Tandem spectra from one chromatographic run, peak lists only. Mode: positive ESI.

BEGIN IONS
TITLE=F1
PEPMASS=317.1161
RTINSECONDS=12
59.0609 4
88.1117 2
98.9741 10
102.1269 1
128.9508 9
154.9323 4
172.9377 1
190.9079 2
214.9515 10
216.9422 12
256.9605 100
257.9684 9
258.2476 6
258.9579 4
274.9743 3
282.2022 1
282.2535 10
298.8965 1
298.9472 8
299.1882 2
300.1936 3
300.2485 10
END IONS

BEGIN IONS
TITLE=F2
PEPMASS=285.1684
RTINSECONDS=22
59.0614 10
100.0380 8
104.9896 18
116.9549 8
120.9638 41
120.9832 11
135.0008 74
142.0830 41
155.0280 91
184.0928 12
201.1202 21
202.9651 100
203.0260 23
203.0615 56
203.1009 15
225.0306 12
225.0734 10
229.0994 63
250.1348 10
267.1300 11
267.1824 17
268.1420 12
END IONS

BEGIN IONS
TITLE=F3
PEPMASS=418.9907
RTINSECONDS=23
90.9769 3
104.9915 33
128.9516 2
140.1014 4
172.9779 13
177.0308 5
186.9949 82
254.9829 75
255.0198 2
255.0626 3
255.1268 4
268.9989 100
302.1499 4
336.9788 4
337.0323 2
337.1328 3
337.2254 2
350.9980 4
358.9657 2
359.0507 2
359.0807 2
418.9893 94
END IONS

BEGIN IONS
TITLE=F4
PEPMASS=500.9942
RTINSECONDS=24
90.9777 2
104.9901 11
135.0007 3
172.9797 3
186.9943 42
223.0542 2
254.9805 37
268.9992 70
276.9609 3
276.9884 2
301.1428 4
336.9842 5
337.1204 2
351.0006 7
418.9893 45
419.1967 3
419.2690 3
433.0059 16
440.9975 9
441.0710 2
441.1706 3
500.9907 100
END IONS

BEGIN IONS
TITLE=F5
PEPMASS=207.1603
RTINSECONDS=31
59.0499 5
59.0564 5
73.0655 100
101.1031 3
104.9877 23
131.1054 39
133.1032 4
149.0932 8
165.9719 4
207.1619 62
END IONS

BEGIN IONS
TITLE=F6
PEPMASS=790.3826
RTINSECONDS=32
105.0700 5
121.0646 3
147.0640 1
267.1220 8
281.1024 2
369.1677 3
387.1798 100
404.2066 61
790.3804 27
END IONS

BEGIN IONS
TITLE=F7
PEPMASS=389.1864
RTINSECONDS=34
69.0347 1
93.0700 1
105.0703 30
106.0737 20
107.0783 6
116.0729 1
119.0520 1
121.0621 5
122.0687 4
130.0594 1
147.0650 3
148.0656 2
263.0168 2
268.1348 4
269.1227 2
283.1164 4
345.0225 3
371.1807 2
372.2444 2
372.3129 2
372.3380 2
389.1872 100
END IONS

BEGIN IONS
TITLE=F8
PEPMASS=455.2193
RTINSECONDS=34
69.0466 40
105.0691 3
121.0679 1
129.0561 1
147.0641 1
267.1188 1
387.1791 10
414.2682 1
437.1572 1
455.2191 100
END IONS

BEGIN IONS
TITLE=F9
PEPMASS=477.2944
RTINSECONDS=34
59.0616 14
60.0648 4
88.1130 24
88.1239 4
89.0844 4
89.1196 21
90.0643 14
90.0919 6
105.0725 2
106.0734 5
120.0885 7
334.9604 3
387.1790 31
388.1600 6
409.1616 100
409.1824 8
415.1791 10
415.2000 3
416.9476 10
442.1986 10
460.1856 20
477.3004 86
END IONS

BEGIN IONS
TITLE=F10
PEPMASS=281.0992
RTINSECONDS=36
57.0704 1
91.0551 1
98.9746 2
119.0485 6
119.0831 1
121.0272 5
122.0328 3
123.0328 4
127.0863 1
135.0796 7
149.0231 58
150.0259 77
151.0275 100
205.0870 4
206.0887 7
207.0912 20
239.1416 1
263.1595 2
263.1947 1
264.1446 1
281.1015 4
END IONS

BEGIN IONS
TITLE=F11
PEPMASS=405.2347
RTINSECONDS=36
69.0343 3
83.0490 1
85.0289 1
93.0704 3
94.0738 1
105.0697 33
106.0730 19
111.0439 2
119.0485 1
121.0642 25
122.0677 14
129.0536 5
130.0569 2
147.0642 6
148.0679 3
267.1225 10
268.1255 16
281.1031 2
282.1062 3
370.1727 5
387.1804 4
388.1834 100
END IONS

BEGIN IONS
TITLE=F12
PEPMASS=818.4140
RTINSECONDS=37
105.0700 1
119.0854 9
135.0801 2
267.1232 2
281.1380 5
295.1175 1
387.1807 30
397.2025 1
404.2082 21
415.2126 100
432.2383 60
818.4132 39
END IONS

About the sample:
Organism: Mus musculus
Sample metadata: material: lipid standards; strain: C57BL/6; run type: standard
Dataset: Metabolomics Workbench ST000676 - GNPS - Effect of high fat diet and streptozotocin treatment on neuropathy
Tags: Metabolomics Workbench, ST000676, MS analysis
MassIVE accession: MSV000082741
